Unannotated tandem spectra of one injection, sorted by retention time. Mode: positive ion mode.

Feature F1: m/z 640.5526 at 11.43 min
83.0563=3
84.9998=16
97.0739=4
99.0174=5
109.0748=2
117.0303=3
135.0925=2
144.0806=6
151.1262=3
177.1449=6
195.1572=5
207.1576=2
267.2553=4
285.2698=3
295.1761=5
297.1950=24
298.2000=2
356.2790=2
356.3440=2
637.5731=2
638.5344=32
640.5519=100

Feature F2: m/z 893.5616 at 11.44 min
538.2296=2
539.2397=100
540.2423=38
541.2447=5
583.2347=3
614.2506=4
615.2581=21
616.2597=10
893.5608=29

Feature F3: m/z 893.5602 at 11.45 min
539.2401=100
540.2435=37
541.2454=9
583.2267=2
614.2507=4
615.2575=20
616.2601=9
617.2655=2
893.5611=27

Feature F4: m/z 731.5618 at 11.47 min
161.1135=3
175.1306=3
196.0756=5
349.1911=95
349.2713=2
350.1923=19
351.1977=4
369.2949=2
381.3437=4
383.3609=3
428.3698=16
429.3678=3
626.5466=3
728.6045=9
729.5540=5
729.6148=9
731.5622=100

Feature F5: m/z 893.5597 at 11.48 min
539.2396=100
540.2434=36
541.2461=7
583.2325=3
614.2499=3
615.2574=20
616.2599=8
893.5596=28

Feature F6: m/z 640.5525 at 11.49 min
83.0564=2
84.9997=13
95.0569=1
99.0178=3
109.0761=3
111.0546=2
121.0771=2
137.1077=1
144.0782=2
153.1421=2
177.1451=3
193.1410=4
195.1550=5
267.2558=3
285.2661=3
295.1806=5
297.1949=18
298.1993=4
322.3014=1
383.3652=2
638.5366=28
640.5504=100

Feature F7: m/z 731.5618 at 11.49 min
349.1902=100
350.1931=15
351.1921=3
381.3474=3
383.3599=2
428.3685=12
429.3716=7
603.4586=3
728.5958=10
729.6043=9
731.5605=81

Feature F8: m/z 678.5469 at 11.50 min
85.0009=2
109.0760=2
136.0479=2
220.1508=2
331.2536=13
332.2561=4
349.2638=2
358.3002=14
359.3049=5
360.3266=2
383.3636=4
422.3018=49
423.3005=9
424.3033=3
614.5497=19
615.5530=6
616.4595=2
616.5527=2
675.5207=6
675.5941=6
676.5844=5
678.5481=100

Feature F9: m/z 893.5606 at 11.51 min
539.2400=100
540.2426=40
541.2465=7
570.2582=2
583.2314=2
614.2505=3
615.2573=21
616.2613=8
893.5590=28

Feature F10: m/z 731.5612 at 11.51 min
123.0924=3
133.0771=2
135.0941=2
149.1110=3
161.1123=4
189.1425=2
196.0764=3
349.1903=94
350.1932=16
381.3405=5
383.3600=5
428.3671=14
429.3733=5
603.4613=4
728.5945=9
729.6024=9
731.5620=100

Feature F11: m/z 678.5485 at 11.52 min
147.0953=2
161.1168=2
267.2540=2
303.2570=3
331.2521=13
332.2578=4
357.1915=2
358.3001=15
359.2988=3
407.3209=2
422.3000=49
423.3030=18
424.3022=3
614.5495=24
615.5493=13
616.5540=3
617.4758=4
675.5118=8
675.5928=10
676.5479=5
676.5920=5
678.5470=100

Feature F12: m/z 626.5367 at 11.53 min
84.9989=15
95.0583=3
97.0715=2
99.0159=24
144.0843=4
147.0961=3
177.1395=4
191.1578=3
257.2341=2
295.0991=2
311.2088=7
356.3414=3
370.2987=2
559.1543=2
567.4587=3
568.4572=2
623.0302=12
623.5264=12
624.0303=5
624.5270=7
624.5770=4
626.5356=100

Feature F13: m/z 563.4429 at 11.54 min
93.0441=1
119.0601=2
123.0897=1
133.0777=2
143.0663=2
145.0798=2
147.0945=3
161.1124=2
163.0901=1
187.1282=1
189.1058=1
264.2577=2
282.2708=2
304.2529=3
307.1943=2
309.2097=3
560.4144=2
560.5151=14
561.3176=2
561.3861=3
561.5130=4
563.4426=100

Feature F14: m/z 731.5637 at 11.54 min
133.0780=4
135.0942=4
147.0944=7
159.1017=3
161.1116=4
175.1306=5
189.1488=4
196.0786=9
273.2478=3
349.1908=92
350.1956=18
351.1912=5
381.3424=10
383.3600=9
402.3062=3
428.3693=30
429.3757=15
603.4591=3
728.5930=15
729.6075=26
730.0341=4
731.5641=100

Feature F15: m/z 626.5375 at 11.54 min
85.0006=10
99.0171=23
100.0188=2
109.0764=2
144.0772=2
147.0959=3
151.0880=4
161.1125=4
257.2401=3
295.1411=4
309.1200=3
311.2079=8
383.3645=3
567.4590=3
623.0314=12
623.3745=2
623.5208=8
624.0316=5
624.3368=3
624.3781=3
624.5289=12
626.5380=100

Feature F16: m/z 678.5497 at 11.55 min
84.9990=4
121.0774=5
179.1206=3
331.2513=14
332.2595=4
358.2990=22
359.1674=3
359.3052=3
367.2693=6
383.3597=7
422.3016=41
423.3100=11
424.3137=6
614.5472=25
615.5538=9
616.4702=4
675.4983=5
675.5346=5
675.6053=9
676.4366=4
676.5629=8
678.5492=100

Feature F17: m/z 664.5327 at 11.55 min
85.0002=3
99.0178=4
136.0513=5
344.2836=12
345.2926=4
346.2985=3
405.2901=4
408.2858=44
409.2896=10
410.2799=4
411.2825=2
519.4366=3
542.5048=3
600.5330=40
601.5403=17
602.5405=4
603.4603=14
604.4655=5
661.4436=4
661.5395=4
662.5419=6
664.5338=100

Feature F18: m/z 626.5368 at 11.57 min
84.9992=14
99.0171=32
111.0884=3
137.0705=4
144.0797=5
145.0805=3
161.1090=3
193.0625=3
209.1769=3
283.1774=3
311.2132=14
340.2311=3
354.3317=3
355.0570=5
356.3475=3
370.2816=4
567.4720=4
623.0339=7
623.5180=6
624.0366=5
624.5215=6
626.5355=100

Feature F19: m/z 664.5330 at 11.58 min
99.0142=3
136.0515=5
149.1100=3
311.2853=3
344.2840=13
345.2870=5
346.3026=3
405.2931=5
407.2727=3
408.2847=36
409.2906=12
519.4349=5
599.5156=3
600.5330=24
601.5359=17
603.4572=18
604.4658=6
605.4694=4
661.5412=21
662.5296=14
662.6074=3
664.5353=100

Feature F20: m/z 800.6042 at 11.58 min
104.0812=17
121.0792=2
132.0792=8
167.9589=3
202.0426=4
355.1794=8
357.1912=3
381.3466=2
425.3333=2
452.3578=23
453.3292=3
453.3630=8
533.2465=2
579.5343=4
738.5036=3
785.6157=2
796.5356=3
797.5350=14
797.6461=5
798.5267=6
798.5905=10
800.6064=100

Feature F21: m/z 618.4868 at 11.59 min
189.0694=2
210.0938=100
211.0970=12
359.2242=2
377.2330=2
475.9891=5
477.9873=4
540.0023=13
558.0165=4
615.4742=3
615.5724=10
616.5825=5
618.4858=71

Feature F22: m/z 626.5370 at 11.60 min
85.0013=6
99.0165=30
123.0199=3
135.0946=5
147.0974=3
237.0710=2
261.0934=6
309.1990=2
311.1326=2
311.2114=11
312.2236=2
356.3469=5
370.2894=2
371.2461=9
409.1791=3
563.4366=2
567.4654=3
623.0337=11
623.5504=4
624.0458=3
624.5186=13
626.5366=100

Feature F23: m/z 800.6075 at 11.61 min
104.0804=17
132.0798=7
178.0899=2
184.0544=2
191.9908=3
309.1153=2
338.1756=3
339.1478=2
355.1836=8
356.1796=2
403.2413=5
452.3596=12
453.3601=6
533.2473=4
738.5123=2
796.6279=2
797.5315=15
797.6558=8
797.7239=2
798.5336=4
798.5988=9
800.6068=100

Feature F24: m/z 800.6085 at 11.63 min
104.0806=15
105.0803=2
132.0800=9
133.0815=2
167.9578=2
178.0879=4
184.0529=2
239.1078=2
340.2192=2
353.1592=2
355.1757=3
452.3619=4
453.3769=2
738.4968=2
781.6100=2
796.5164=2
797.5290=10
797.6530=6
798.5335=7
798.5982=9
798.6740=5
800.6071=100

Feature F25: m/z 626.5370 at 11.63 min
85.0003=3
95.0565=5
99.0167=28
100.0194=4
121.0768=3
139.0858=3
209.1723=3
237.0994=3
257.2361=4
261.0956=7
311.2118=10
312.2097=3
355.0625=5
370.2829=3
371.2409=5
372.2458=5
567.4727=3
623.0355=11
623.5208=4
624.5085=3
624.5956=4
626.5348=100

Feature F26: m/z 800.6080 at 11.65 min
104.0806=16
132.0789=9
167.9596=3
178.0875=3
191.9825=2
240.0920=1
355.1832=2
371.2489=2
403.2317=1
418.2942=1
433.3018=2
604.4649=2
738.5106=2
781.5923=1
796.5222=2
796.6229=1
797.5274=11
797.6360=3
798.5214=5
798.6031=7
798.6488=5
800.6074=100

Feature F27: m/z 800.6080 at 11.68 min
104.0809=21
132.0781=8
184.0551=2
237.0584=2
340.2170=2
389.2552=2
399.2889=1
433.3039=1
472.3627=2
490.3700=1
562.3681=1
604.4545=1
737.5031=1
738.5025=2
796.5267=1
797.5294=11
797.6410=5
798.4419=1
798.5374=4
798.5912=7
798.6636=2
800.6071=100

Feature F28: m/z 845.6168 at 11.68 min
207.0866=2
226.9332=2
235.0800=2
279.0741=10
280.0810=2
297.0863=13
341.1992=3
357.2001=2
492.3296=2
561.3514=2
650.5761=2
673.4672=4
730.5126=2
733.4905=4
734.5013=2
741.6125=2
785.5953=8
786.6058=2
841.6833=3
842.6575=15
843.6570=12
845.6131=100

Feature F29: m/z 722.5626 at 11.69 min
86.0671=2
104.0805=20
132.0790=10
133.0820=1
147.0959=1
209.0919=2
293.1515=2
374.2963=6
375.3016=2
377.3146=2
438.2953=12
439.3024=4
466.3074=3
590.5448=2
607.3846=2
658.5803=5
659.5770=3
685.4406=7
686.4460=2
719.5504=8
720.5323=9
722.5621=100

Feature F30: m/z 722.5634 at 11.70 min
104.0800=11
105.0841=1
132.0787=11
178.0884=1
374.2990=3
375.2984=2
438.2991=11
439.3109=3
463.3187=1
466.3205=1
472.3618=2
551.3308=1
590.5413=1
591.5546=1
658.5791=4
659.5779=3
685.4321=7
686.4361=2
719.5302=5
720.5276=3
720.5818=3
722.5626=100

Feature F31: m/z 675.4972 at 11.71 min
135.0936=2
293.1252=100
294.1289=18
295.1374=3
296.1735=6
355.2161=3
357.2077=3
359.2143=2
383.3605=4
422.2979=2
614.5499=8
615.4597=3
672.4854=3
673.5252=3
675.4968=89

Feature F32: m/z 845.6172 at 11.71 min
207.0865=2
233.0672=3
235.0850=2
251.0820=2
279.0705=7
280.0810=2
297.0874=6
298.0850=2
321.1580=2
621.3580=2
673.4691=2
685.8197=1
730.5299=3
733.5193=2
741.5992=2
774.5681=2
785.5883=9
786.5963=3
841.6141=2
842.6531=16
843.6591=13
845.6190=100

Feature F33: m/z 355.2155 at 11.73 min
105.0463=7
123.0186=6
181.0668=7
217.0629=5
223.0876=6
282.3062=7
300.3141=52
301.3206=12
353.1316=6
353.1652=22
355.2153=100

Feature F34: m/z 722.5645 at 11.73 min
101.0420=2
104.0796=14
132.0787=12
135.0918=2
374.2958=5
375.3038=2
389.2623=2
438.2961=13
439.2942=3
466.3119=2
658.5763=4
659.5660=2
660.5748=2
685.4334=6
686.4353=4
719.5272=2
719.5688=4
720.4546=2
720.5266=2
720.5660=3
720.6750=2
722.5617=100

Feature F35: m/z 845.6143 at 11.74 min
128.1192=1
189.0756=1
207.0847=2
235.0846=1
279.0717=12
280.0781=4
297.0850=9
298.0856=2
331.2593=1
355.1770=3
673.4644=4
674.4890=3
713.6145=1
733.4788=3
774.6028=1
785.5961=10
786.6069=3
787.6010=1
841.6735=2
842.6619=8
843.6526=8
845.6146=100

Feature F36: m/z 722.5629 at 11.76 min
72.9981=3
104.0810=21
105.0876=2
132.0789=7
178.0865=4
267.1058=2
374.2907=3
438.2957=7
439.3011=3
466.3087=3
495.2649=3
658.5740=4
685.4353=7
686.4373=4
719.5236=3
719.6027=3
720.2238=2
720.4547=3
720.5274=4
720.5820=2
720.6277=4
722.5601=100

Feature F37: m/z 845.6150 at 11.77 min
207.0832=3
233.0630=2
233.1347=2
251.0795=2
261.0632=3
279.0768=16
297.0858=8
298.0880=5
339.1794=4
355.1793=3
356.1811=2
371.1774=2
673.4681=3
674.4769=2
733.4835=5
734.5146=2
785.6011=7
786.5912=6
842.6758=4
843.5524=2
843.6595=8
845.6166=100

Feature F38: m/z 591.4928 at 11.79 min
95.0566=2
121.0380=2
149.0763=2
293.1209=4
307.1925=5
320.2278=5
335.2481=36
336.2512=10
356.3773=3
363.2758=15
364.2842=6
531.3271=2
588.5485=18
589.3885=4
589.4241=6
589.5484=7
591.4948=100

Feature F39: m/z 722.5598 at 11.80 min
84.9996=2
104.0810=25
132.0767=10
178.0893=2
371.2036=2
383.3661=2
417.3016=2
438.2934=4
470.3690=2
472.3712=3
658.5801=4
685.4411=12
719.6093=4
720.5528=4
722.5585=100

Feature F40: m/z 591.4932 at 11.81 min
106.0370=1
109.0751=2
273.9541=2
289.1292=2
307.1945=1
310.2697=2
310.3068=3
320.2410=4
332.2942=3
335.2446=48
336.2517=11
337.2562=2
356.3786=2
363.2773=11
364.2836=4
379.2536=1
588.4844=2
588.5424=9
589.4268=5
589.4667=3
589.5573=4
591.4931=100

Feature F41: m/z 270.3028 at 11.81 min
69.0388=2
81.0390=2
119.0604=2
145.0810=2
184.1869=5
186.2044=15
204.0450=2
226.2370=14
227.2363=3
268.2517=3
270.3024=100

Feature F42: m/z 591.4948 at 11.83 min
109.0412=1
265.1336=1
303.2184=1
310.3013=1
332.2818=1
332.3021=2
335.2449=54
336.2492=14
355.2076=1
363.2788=4
391.2188=1
409.2182=1
435.1889=1
549.3997=1
588.3000=1
588.4493=2
588.5454=12
589.3158=1
589.4260=2
589.4805=2
589.5452=3
591.4936=100

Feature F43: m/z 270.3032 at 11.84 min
102.1017=4
111.0921=3
114.1058=2
142.1328=3
143.1378=2
148.0636=2
184.1867=3
186.2040=25
226.2384=25
227.2434=4
254.2386=3
268.2405=2
270.3028=100

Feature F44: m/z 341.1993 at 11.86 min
91.0284=7
149.0792=5
279.0999=5
339.1829=24
341.1990=100

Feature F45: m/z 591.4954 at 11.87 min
285.7151=2
292.2477=2
334.2989=2
335.2465=50
336.2467=13
588.5477=12
589.2764=2
589.3447=2
589.3939=5
589.5476=4
591.4953=100

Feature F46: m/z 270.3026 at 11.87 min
83.0566=5
97.0743=5
102.1010=5
158.1680=2
184.1827=2
186.2033=38
187.2063=4
226.2373=20
227.2385=2
230.1236=5
254.2328=4
270.3026=100

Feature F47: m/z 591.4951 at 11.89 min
277.1300=3
295.1381=3
335.2465=52
336.2482=12
349.1676=3
356.3853=4
377.1496=3
588.4437=3
588.5466=30
589.3271=4
589.3741=7
589.4265=8
589.5447=11
591.4943=100

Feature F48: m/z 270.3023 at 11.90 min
100.0505=3
134.9806=4
186.2022=50
187.2091=5
226.2381=27
268.2520=3
270.3027=100

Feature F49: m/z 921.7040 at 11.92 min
309.2735=1
373.2009=1
537.2211=1
570.2537=1
579.2579=1
580.2627=1
621.2719=1
622.2708=2
625.2324=1
626.2259=1
627.2340=1
638.2842=1
639.2926=3
640.2778=2
645.2665=1
785.6030=1
901.5799=1
917.6119=1
918.5902=5
918.7161=1
919.5842=2
921.7057=100

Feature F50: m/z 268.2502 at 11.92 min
83.0559=10
95.0571=19
128.1169=11
186.2023=96
187.2093=14
224.2186=14
226.2372=100
227.2401=20
228.2407=12
268.2517=24

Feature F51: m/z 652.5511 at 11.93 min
84.9998=20
93.0430=3
95.0582=4
97.0740=7
109.0748=7
123.0577=4
135.0947=4
144.0799=7
149.1119=5
157.0300=4
165.1444=9
189.1421=6
207.1580=12
239.1105=5
303.2779=4
309.1940=4
339.2436=14
398.3118=4
649.4497=5
649.5739=4
650.5429=15
652.5504=100

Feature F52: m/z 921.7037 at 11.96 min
310.2771=3
522.2614=2
537.2261=2
579.2632=2
580.2531=3
608.2554=2
613.2364=2
625.2103=2
626.2209=4
627.2100=2
639.2845=4
640.2800=6
642.2500=2
643.2274=2
644.2722=2
645.2573=5
885.5692=2
917.6473=2
918.5964=9
918.7001=2
919.5879=3
921.7020=100

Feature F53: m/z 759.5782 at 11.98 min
97.0736=2
133.0775=1
147.0954=2
184.0556=2
201.1490=1
255.1972=1
311.2654=1
349.1923=3
371.2425=1
397.3494=1
401.2942=1
409.3763=2
423.1837=1
517.3206=1
535.3205=4
647.4496=12
648.4583=6
649.4519=1
740.5734=1
756.6074=3
757.5850=7
759.5779=100

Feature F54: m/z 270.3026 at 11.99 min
91.0242=2
102.1025=4
134.9804=3
156.1512=3
158.1693=3
170.1738=2
184.1846=3
186.2042=28
187.2081=4
226.2377=24
227.2417=6
254.2346=4
268.2480=5
270.3029=100

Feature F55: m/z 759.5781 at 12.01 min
97.0739=2
101.0443=1
184.0544=1
215.1645=1
233.2175=1
311.2668=1
331.1766=1
347.2541=1
349.1890=4
349.2662=1
350.1909=1
409.3733=1
410.3711=1
535.3253=5
536.3257=1
647.4493=11
648.4512=6
649.4554=1
756.5584=1
756.6133=1
757.5740=9
759.5778=100

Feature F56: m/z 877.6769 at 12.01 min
207.9820=2
309.2723=1
310.2673=1
520.2408=1
533.2488=1
534.2527=2
535.2530=2
536.2377=1
563.4241=1
592.2708=1
593.2686=5
594.2772=12
595.2792=13
596.2814=6
811.4633=1
873.5844=3
874.5705=5
874.7717=1
875.5777=2
875.7077=2
875.7593=1
877.6780=100

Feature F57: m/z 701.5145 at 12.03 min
293.1249=100
294.1286=20
317.1653=4
699.5397=5
701.5147=90

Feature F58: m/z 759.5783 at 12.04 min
97.0734=1
121.0752=1
161.1124=2
184.0555=2
215.1622=1
255.1970=3
311.2640=2
349.1894=8
350.1889=2
409.3766=2
423.1914=2
428.3718=2
517.3117=1
535.3256=4
593.4897=2
647.4526=13
648.4631=3
649.4631=1
756.5568=1
756.6246=3
757.5717=15
759.5784=100

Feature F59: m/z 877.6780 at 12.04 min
128.1218=2
207.9771=1
224.1829=3
309.2698=2
533.2521=1
534.2552=1
593.2780=4
594.2772=8
595.2833=6
596.2792=3
811.4599=2
812.4666=2
873.5956=3
873.7687=1
874.5886=4
874.6823=1
874.7438=1
875.6489=2
877.6821=100

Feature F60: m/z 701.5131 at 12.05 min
293.1249=100
294.1279=15
295.1283=2
317.1623=5
699.5310=5
701.5132=79

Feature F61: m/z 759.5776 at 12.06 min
69.0379=1
97.0743=2
135.0935=2
161.1102=1
175.1293=1
184.0556=4
215.1632=1
255.1987=1
311.2635=1
349.1879=8
350.1895=2
375.2469=1
423.1971=1
535.3226=2
536.3260=1
594.4890=1
647.4500=10
648.4551=6
649.4531=1
756.6038=2
757.5749=16
759.5779=100

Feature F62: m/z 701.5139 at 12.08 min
293.1241=100
294.1283=14
295.1325=2
317.1616=9
359.2847=2
698.5828=2
699.5389=5
701.5131=87

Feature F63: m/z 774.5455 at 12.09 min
104.0808=5
120.9414=27
145.9757=9
163.9886=70
184.0543=25
185.0579=5
307.2868=13
427.2513=5
445.2640=5
463.2169=22
611.5380=13
612.5418=7
633.5234=39
634.5200=18
635.5241=5
715.5094=5
731.5023=100
732.5034=48
733.5082=8
771.6082=14
772.5709=29
774.5451=97

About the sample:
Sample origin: Sarcophyton glaucum
Acquired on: maXis
Run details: extract: dichloromethane-methanol (1:1); genotype: clade D; method: C18 reverse phase, ESI positive, maXis; material: soft coral tissue, dried; latitude and longitude as deposited: 7.21 N, 134.38 E
Data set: Sarcophyton coral samples from Palau
Repository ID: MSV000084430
